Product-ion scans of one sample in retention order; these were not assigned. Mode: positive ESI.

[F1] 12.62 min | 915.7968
87.038 [6], 99.074 [10], 117.087 [6], 159.146 [6], 175.130 [14], 221.133 [7], 233.163 [7], 264.180 [6]
266.249 [10], 318.168 [6], 321.191 [7], 323.251 [6], 350.178 [6], 352.887 [9], 395.319 [6], 407.934 [6]
415.773 [5], 416.252 [6], 430.910 [5], 446.848 [5], 466.312 [6], 467.307 [7], 494.297 [5], 509.285 [5]
513.388 [11], 520.304 [6], 548.355 [6], 605.521 [6], 609.473 [5], 681.452 [5], 737.483 [7], 795.557 [6]
857.560 [8], 859.268 [6], 913.791 [10], 915.795 [100]

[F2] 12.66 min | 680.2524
337.103 [42], 338.107 [8], 365.134 [100], 366.138 [22], 495.268 [4], 607.390 [5]

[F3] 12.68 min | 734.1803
108.081 [16], 115.072 [35], 117.087 [46], 157.118 [44], 166.127 [17], 172.103 [14], 175.131 [77], 176.134 [13]
201.126 [15], 215.155 [26], 226.950 [24], 230.145 [24], 233.171 [100], 251.178 [16], 273.183 [15], 361.216 [19]
362.922 [18], 389.253 [35], 409.270 [18], 419.260 [29], 424.265 [22], 438.279 [16], 447.291 [15], 453.290 [14]
467.805 [18], 477.299 [27], 482.316 [15], 505.334 [29], 511.340 [23], 535.347 [19], 563.372 [20], 593.386 [16]
621.423 [25], 651.418 [28], 679.459 [14], 709.461 [17]

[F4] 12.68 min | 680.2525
337.103 [39], 338.104 [6], 365.134 [100], 366.137 [19]

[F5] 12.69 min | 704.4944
175.129 [6], 226.946 [15], 337.119 [5], 362.923 [10], 365.134 [100], 366.136 [11], 389.245 [5], 563.373 [5]

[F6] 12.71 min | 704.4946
117.086 [10], 157.117 [6], 175.129 [13], 226.947 [12], 233.170 [5], 291.217 [5], 362.918 [6], 365.134 [100]
366.140 [11], 409.266 [6]

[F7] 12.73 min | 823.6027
99.079 [33], 115.072 [24], 117.088 [100], 118.091 [18], 157.118 [38], 159.133 [29], 175.128 [62], 177.134 [14]
205.144 [10], 232.819 [14], 233.175 [44], 234.181 [14], 282.175 [11], 291.215 [21], 292.217 [17], 327.202 [10]
329.197 [10], 339.720 [10], 344.208 [10], 349.252 [14], 363.233 [10], 375.229 [10], 378.770 [12], 389.239 [10]
407.298 [12], 425.324 [13], 438.327 [12], 447.285 [12], 449.266 [14], 467.372 [10], 473.814 [18], 531.863 [15]
561.350 [10], 640.393 [10], 679.451 [16], 769.507 [12]

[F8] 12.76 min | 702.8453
115.068 [16], 117.089 [30], 157.122 [21], 158.120 [16], 175.132 [20], 206.132 [13], 214.132 [11], 215.146 [15]
226.947 [32], 231.155 [10], 233.172 [36], 234.180 [11], 247.830 [9], 262.190 [9], 272.174 [12], 291.213 [9]
298.970 [14], 331.215 [15], 362.920 [21], 365.135 [100], 366.140 [9], 371.738 [11], 389.253 [24], 390.726 [9]
408.284 [9], 409.264 [14], 429.281 [12], 430.913 [33], 447.293 [20], 455.287 [8], 467.306 [10], 498.898 [9]
505.324 [15], 563.380 [18], 621.423 [10], 622.415 [10]

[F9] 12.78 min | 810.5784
99.079 [38], 115.072 [24], 117.085 [86], 157.118 [100], 159.136 [24], 171.124 [14], 175.129 [80], 177.109 [38]
191.124 [18], 215.162 [16], 226.950 [24], 233.173 [56], 234.178 [19], 244.165 [23], 270.174 [16], 273.197 [18]
283.179 [22], 289.175 [16], 291.214 [48], 318.887 [15], 337.105 [15], 361.728 [15], 369.255 [15], 405.250 [20]
407.298 [16], 421.292 [15], 428.924 [13], 441.297 [14], 538.875 [17], 563.360 [21], 594.400 [16], 607.391 [14]
679.457 [14], 709.466 [14], 795.533 [14], 810.586 [15]

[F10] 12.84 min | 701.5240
99.076 [22], 115.071 [34], 116.074 [33], 117.087 [85], 157.118 [37], 158.122 [17], 175.131 [68], 186.125 [33]
197.112 [32], 226.949 [75], 233.171 [100], 271.210 [15], 291.216 [32], 302.207 [32], 349.256 [16], 352.223 [15]
362.924 [16], 365.129 [24], 371.240 [25], 380.244 [16], 389.247 [44], 430.913 [22], 438.283 [29], 438.784 [26]
447.287 [53], 448.298 [30], 465.340 [17], 487.320 [14], 503.315 [22], 505.332 [41], 525.348 [30], 554.375 [21]
563.388 [33], 612.906 [17], 621.421 [38], 679.455 [34]

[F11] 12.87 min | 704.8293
99.077 [8], 115.071 [6], 117.088 [8], 175.130 [20], 186.122 [4], 215.144 [4], 226.951 [5], 233.172 [12]
244.165 [8], 273.187 [6], 291.215 [6], 331.206 [4], 365.134 [100], 366.135 [14], 389.256 [5], 409.268 [8]
430.913 [6], 447.295 [7], 505.337 [11], 563.373 [9], 621.417 [7], 679.456 [10]

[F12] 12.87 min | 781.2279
99.076 [15], 115.069 [42], 117.086 [48], 157.118 [38], 175.131 [61], 186.127 [12], 191.124 [15], 215.139 [16]
215.157 [13], 226.954 [12], 233.173 [100], 234.177 [20], 253.157 [13], 273.195 [16], 274.176 [11], 291.217 [22]
295.707 [12], 303.169 [12], 308.239 [11], 333.200 [15], 350.255 [10], 391.225 [12], 408.299 [11], 409.269 [12]
437.308 [13], 447.293 [13], 482.327 [11], 486.353 [13], 507.319 [16], 511.327 [16], 535.348 [11], 563.374 [12]
656.429 [11], 737.502 [13], 755.508 [19], 767.505 [14]

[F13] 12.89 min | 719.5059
99.076 [18], 101.093 [17], 115.073 [32], 117.088 [81], 157.121 [45], 175.130 [100], 197.110 [31], 215.143 [35]
224.169 [17], 233.172 [82], 266.181 [17], 291.216 [42], 302.201 [20], 331.202 [21], 375.239 [36], 389.247 [19]
409.268 [23], 431.282 [29], 433.280 [23], 438.287 [23], 447.291 [49], 448.290 [17], 460.300 [30], 489.328 [19]
491.313 [32], 496.332 [22], 549.362 [27], 563.372 [27], 607.399 [32], 608.403 [17], 621.421 [24], 622.416 [20]
665.449 [33], 666.451 [19], 679.449 [43], 680.470 [17]

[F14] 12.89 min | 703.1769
115.070 [17], 117.086 [50], 137.103 [10], 157.117 [21], 173.113 [9], 175.129 [53], 186.123 [25], 193.145 [8]
197.114 [8], 226.947 [21], 233.172 [49], 244.163 [9], 273.186 [8], 291.213 [18], 302.200 [13], 331.222 [15]
362.922 [10], 365.134 [100], 380.246 [14], 389.245 [22], 407.298 [9], 409.271 [10], 425.316 [11], 430.915 [9]
438.284 [13], 447.294 [35], 467.310 [14], 496.329 [18], 505.333 [22], 554.376 [11], 563.383 [29], 564.385 [10]
621.412 [23], 674.501 [9], 679.454 [21], 681.466 [9]

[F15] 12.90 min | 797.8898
87.041 [28], 115.071 [22], 117.086 [88], 119.085 [14], 137.101 [16], 157.120 [67], 159.133 [41], 166.126 [17]
175.131 [100], 186.119 [38], 197.114 [15], 206.133 [14], 233.170 [84], 237.162 [17], 244.164 [19], 251.188 [17]
258.170 [14], 281.192 [16], 291.215 [23], 349.261 [13], 371.241 [14], 392.754 [15], 395.253 [16], 407.302 [13]
417.759 [35], 435.256 [21], 447.308 [22], 453.318 [15], 461.295 [15], 465.349 [17], 679.451 [13], 739.483 [20]
783.539 [13], 795.556 [16], 795.893 [19], 796.242 [23]

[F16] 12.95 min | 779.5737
99.075 [14], 115.075 [15], 117.088 [56], 151.094 [11], 157.118 [21], 159.135 [21], 175.131 [100], 206.132 [17]
215.144 [20], 226.947 [21], 233.174 [45], 252.166 [11], 273.197 [18], 291.215 [30], 293.195 [12], 302.709 [13]
365.236 [14], 366.225 [12], 389.245 [12], 392.243 [12], 407.300 [13], 435.787 [12], 441.315 [12], 447.287 [14]
531.380 [13], 547.357 [13], 551.880 [13], 557.764 [13], 563.377 [14], 621.400 [15], 637.421 [19], 679.473 [12]
735.526 [12], 762.578 [12], 767.507 [11], 774.564 [11]

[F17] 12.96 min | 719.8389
99.077 [33], 108.082 [19], 115.071 [27], 117.087 [62], 157.119 [33], 175.130 [89], 186.121 [30], 206.137 [39]
215.140 [28], 233.171 [100], 234.173 [24], 237.154 [30], 243.161 [20], 273.182 [29], 277.197 [23], 291.214 [50]
317.192 [22], 375.235 [40], 389.250 [35], 420.299 [22], 431.275 [30], 433.279 [34], 438.277 [31], 447.290 [62]
460.296 [23], 491.313 [36], 496.325 [28], 505.328 [43], 507.348 [18], 509.339 [18], 518.345 [31], 549.359 [26]
607.405 [24], 621.412 [38], 665.440 [34], 679.463 [39]

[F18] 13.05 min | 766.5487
87.040 [21], 89.054 [13], 99.077 [41], 115.071 [35], 117.085 [93], 137.104 [20], 157.118 [89], 175.130 [100]
176.133 [18], 177.108 [15], 215.141 [24], 217.182 [13], 226.949 [31], 233.169 [100], 237.152 [14], 249.171 [15]
253.170 [14], 259.169 [24], 289.160 [17], 291.213 [17], 302.204 [16], 308.238 [13], 331.213 [22], 337.104 [17]
375.223 [25], 425.309 [14], 430.917 [16], 505.333 [21], 563.371 [24], 579.375 [17], 607.405 [13], 621.415 [16]
622.425 [14], 637.418 [21], 649.444 [15], 695.445 [13]

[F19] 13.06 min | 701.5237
99.075 [22], 108.080 [12], 115.071 [29], 117.086 [60], 157.117 [45], 175.129 [100], 186.121 [30], 195.145 [21]
215.143 [31], 226.949 [22], 233.170 [94], 243.156 [11], 244.162 [38], 247.826 [13], 273.186 [28], 291.218 [42]
331.216 [11], 349.259 [21], 362.919 [11], 380.241 [23], 389.250 [43], 407.295 [18], 425.317 [13], 430.908 [16]
438.283 [17], 445.276 [13], 447.290 [63], 448.288 [14], 467.306 [15], 496.329 [14], 505.330 [58], 563.378 [39]
621.414 [42], 622.414 [11], 679.459 [59], 680.460 [21]

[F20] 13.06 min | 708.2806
117.086 [5], 233.173 [5], 365.133 [100], 366.134 [18], 409.261 [5], 447.293 [9], 467.307 [7], 467.805 [4]
496.328 [6], 563.374 [4], 706.148 [42], 706.480 [41]

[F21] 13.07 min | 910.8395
113.056 [8], 157.121 [7], 165.083 [10], 193.982 [8], 217.190 [8], 226.947 [10], 247.239 [24], 265.251 [100]
266.252 [15], 283.257 [37], 284.268 [14], 293.130 [7], 311.288 [69], 312.295 [16], 321.282 [9], 362.912 [7]
362.941 [7], 363.927 [9], 491.305 [7], 505.878 [10], 507.890 [7], 513.384 [7], 529.494 [9], 547.506 [11]
549.823 [9], 583.526 [9], 591.715 [9], 594.546 [12], 612.588 [9], 628.357 [9], 735.983 [8], 766.042 [8]
777.116 [8], 808.836 [7], 906.578 [7], 907.270 [8]

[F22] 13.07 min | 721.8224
115.075 [62], 117.086 [100], 157.120 [61], 175.128 [88], 197.112 [38], 226.952 [96], 233.169 [71], 237.155 [55]
267.172 [38], 313.195 [64], 325.214 [42], 342.213 [49], 362.927 [49], 375.232 [44], 379.920 [60], 380.249 [43]
389.238 [71], 429.277 [49], 431.273 [40], 433.275 [48], 438.287 [53], 445.280 [43], 460.301 [54], 467.312 [59]
467.803 [41], 489.832 [47], 491.324 [67], 492.322 [38], 503.316 [40], 505.336 [40], 549.349 [53], 563.376 [54]
621.411 [45], 663.447 [41], 679.461 [37], 721.823 [76]

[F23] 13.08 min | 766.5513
87.039 [19], 99.075 [16], 103.088 [15], 108.083 [17], 115.071 [25], 117.087 [37], 118.093 [14], 157.119 [47]
161.111 [14], 175.128 [100], 186.119 [16], 215.142 [24], 226.948 [19], 233.173 [83], 252.167 [18], 273.182 [19]
291.214 [23], 331.725 [20], 340.230 [17], 388.238 [14], 389.244 [38], 397.925 [15], 423.286 [15], 430.911 [17]
446.279 [17], 446.781 [26], 447.288 [42], 463.290 [14], 483.320 [17], 498.365 [14], 504.849 [15], 563.375 [18]
571.846 [14], 588.905 [14], 737.499 [18], 753.498 [16]

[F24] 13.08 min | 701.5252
108.083 [14], 115.072 [21], 117.087 [51], 157.119 [46], 175.130 [73], 186.120 [33], 195.144 [13], 215.143 [18]
226.949 [20], 233.171 [100], 244.161 [19], 273.183 [22], 291.212 [47], 302.199 [15], 309.225 [12], 331.208 [17]
349.254 [23], 380.242 [29], 389.248 [29], 390.251 [13], 407.298 [14], 409.264 [25], 430.919 [17], 438.283 [20]
438.787 [15], 447.292 [55], 467.300 [25], 487.329 [12], 496.330 [18], 505.336 [46], 506.331 [17], 563.375 [44]
621.417 [37], 622.426 [22], 679.461 [61], 680.462 [19]

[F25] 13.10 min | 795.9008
87.041 [17], 99.076 [33], 115.071 [21], 117.087 [100], 118.089 [28], 133.079 [20], 137.101 [18], 157.116 [49]
159.139 [15], 175.128 [77], 176.133 [22], 215.145 [22], 215.165 [19], 233.173 [63], 239.144 [28], 255.190 [22]
273.195 [21], 291.215 [23], 296.182 [16], 302.210 [16], 313.195 [15], 349.254 [15], 389.244 [21], 412.270 [19]
465.336 [23], 493.287 [15], 563.384 [14], 565.353 [14], 577.385 [15], 621.411 [16], 680.450 [24], 719.490 [17]
720.509 [15], 737.486 [15], 769.519 [17], 793.576 [15]

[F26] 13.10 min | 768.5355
99.076 [25], 115.070 [28], 117.087 [100], 157.118 [40], 159.138 [25], 175.128 [77], 176.131 [16], 197.117 [20]
226.949 [35], 233.174 [49], 247.828 [18], 252.160 [18], 264.176 [20], 291.212 [28], 302.206 [16], 337.102 [19]
362.923 [15], 389.245 [16], 405.244 [34], 409.258 [19], 430.908 [34], 437.279 [15], 447.299 [24], 463.286 [26]
483.362 [23], 505.330 [22], 533.354 [15], 535.341 [17], 563.363 [24], 621.415 [17], 665.447 [18], 680.464 [15]
737.504 [20], 753.496 [16], 754.498 [15], 768.537 [15]

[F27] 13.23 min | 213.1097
107.056 [11], 131.055 [16], 136.060 [8], 143.066 [5], 145.072 [12], 146.081 [23], 170.070 [5], 173.098 [6]
174.085 [7], 190.075 [5], 198.094 [7], 200.087 [8], 205.084 [5], 213.109 [100]

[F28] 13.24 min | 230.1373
91.047 [7], 94.064 [6], 107.055 [26], 108.059 [11], 122.064 [4], 123.087 [5], 124.082 [100], 132.050 [6]
132.072 [4], 133.073 [5], 140.052 [14], 148.083 [26], 149.077 [30], 157.069 [5], 172.084 [6], 173.115 [4]
174.100 [5], 188.118 [4], 189.109 [9], 210.100 [5], 213.094 [4], 230.140 [23]

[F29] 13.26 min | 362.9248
90.971 [36], 105.030 [100], 106.033 [7], 158.958 [11], 163.070 [15], 187.070 [7], 191.085 [8], 192.079 [6]
213.108 [8], 240.124 [9], 257.214 [6], 278.146 [7], 279.104 [6], 291.132 [7], 311.152 [6], 323.166 [7]
332.163 [8], 344.229 [7], 345.183 [7]

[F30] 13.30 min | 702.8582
90.971 [8], 90.985 [7], 108.081 [6], 117.086 [7], 117.137 [7], 157.123 [5], 158.963 [24], 159.122 [7]
159.969 [5], 163.069 [4], 175.132 [15], 215.159 [8], 216.920 [7], 226.947 [100], 227.950 [5], 232.907 [5]
233.174 [30], 254.148 [6], 294.865 [6], 294.938 [16], 313.282 [9], 330.994 [5], 337.113 [10], 361.142 [5]
362.928 [29], 365.135 [94], 370.873 [8], 430.909 [16], 433.150 [6], 548.776 [5], 616.455 [5], 621.354 [5]
621.415 [16], 634.869 [5], 638.473 [5], 679.449 [9]

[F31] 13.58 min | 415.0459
105.029 [100], 123.009 [9], 147.975 [10], 148.983 [8], 149.056 [87], 150.065 [6], 167.051 [6], 176.992 [7]
183.029 [8], 190.863 [7], 197.032 [7], 200.982 [15], 203.090 [6], 211.977 [7], 212.979 [20], 220.902 [8]
220.992 [6], 221.985 [10], 230.986 [8], 233.801 [7], 238.999 [31], 246.827 [8], 265.010 [6], 266.087 [7]
268.051 [7], 281.018 [6], 282.902 [6], 283.027 [14], 285.062 [10], 288.857 [6], 292.786 [10], 293.813 [7]
303.910 [6], 343.167 [9], 371.106 [8], 399.077 [21]

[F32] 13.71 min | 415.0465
77.033 [6], 81.032 [6], 105.030 [55], 106.033 [20], 107.037 [9], 131.970 [8], 133.973 [6], 149.058 [100]
150.059 [15], 151.046 [7], 153.987 [7], 179.009 [7], 182.969 [13], 193.133 [8], 200.978 [7], 201.958 [5]
212.982 [27], 215.021 [19], 220.981 [10], 224.896 [6], 230.992 [15], 238.998 [37], 256.896 [6], 258.929 [6]
265.011 [8], 277.045 [8], 281.833 [5], 282.851 [6], 283.027 [13], 284.037 [5], 331.215 [8], 339.218 [6]
340.802 [8], 347.181 [6], 355.200 [6], 391.729 [6]

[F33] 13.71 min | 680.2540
337.102 [41], 338.105 [12], 365.134 [100], 366.138 [21]

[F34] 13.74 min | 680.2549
337.101 [62], 338.106 [12], 365.133 [100], 366.140 [29], 367.141 [5]

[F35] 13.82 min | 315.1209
105.030 [100], 106.034 [12], 149.056 [91], 150.058 [13]

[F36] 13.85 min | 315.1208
105.029 [100], 106.033 [16], 149.056 [69], 150.060 [6]

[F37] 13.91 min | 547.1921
113.960 [7], 232.930 [7], 233.072 [9], 287.044 [7], 329.321 [6], 337.102 [100], 338.102 [13], 339.108 [12]
376.929 [6], 380.921 [10], 383.099 [11], 386.760 [7], 390.101 [11], 396.735 [6], 399.087 [18], 400.073 [8]
411.141 [7], 411.804 [7], 416.762 [8], 418.079 [7], 432.769 [10], 463.141 [7], 469.259 [7], 470.749 [6]
470.981 [9], 474.782 [6], 488.729 [6], 511.714 [9], 520.947 [7], 526.492 [6], 527.999 [6], 538.452 [7]

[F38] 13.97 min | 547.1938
115.951 [8], 151.983 [9], 233.078 [9], 249.986 [9], 283.024 [7], 285.058 [13], 313.943 [12], 337.103 [100]
338.106 [23], 339.105 [5], 341.417 [6], 350.881 [5], 369.044 [6], 399.075 [6], 412.154 [7], 426.816 [6]
439.397 [7], 452.961 [8], 467.946 [9], 469.028 [9], 484.838 [5], 494.120 [7], 497.469 [7], 506.768 [6]
508.975 [6], 539.508 [9]

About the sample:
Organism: Mus musculus
Instrument: maXis
Run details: material: feces; strain: C57BL/6NHsd
Data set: Letrozole Treated Mice Fecal Metabolome
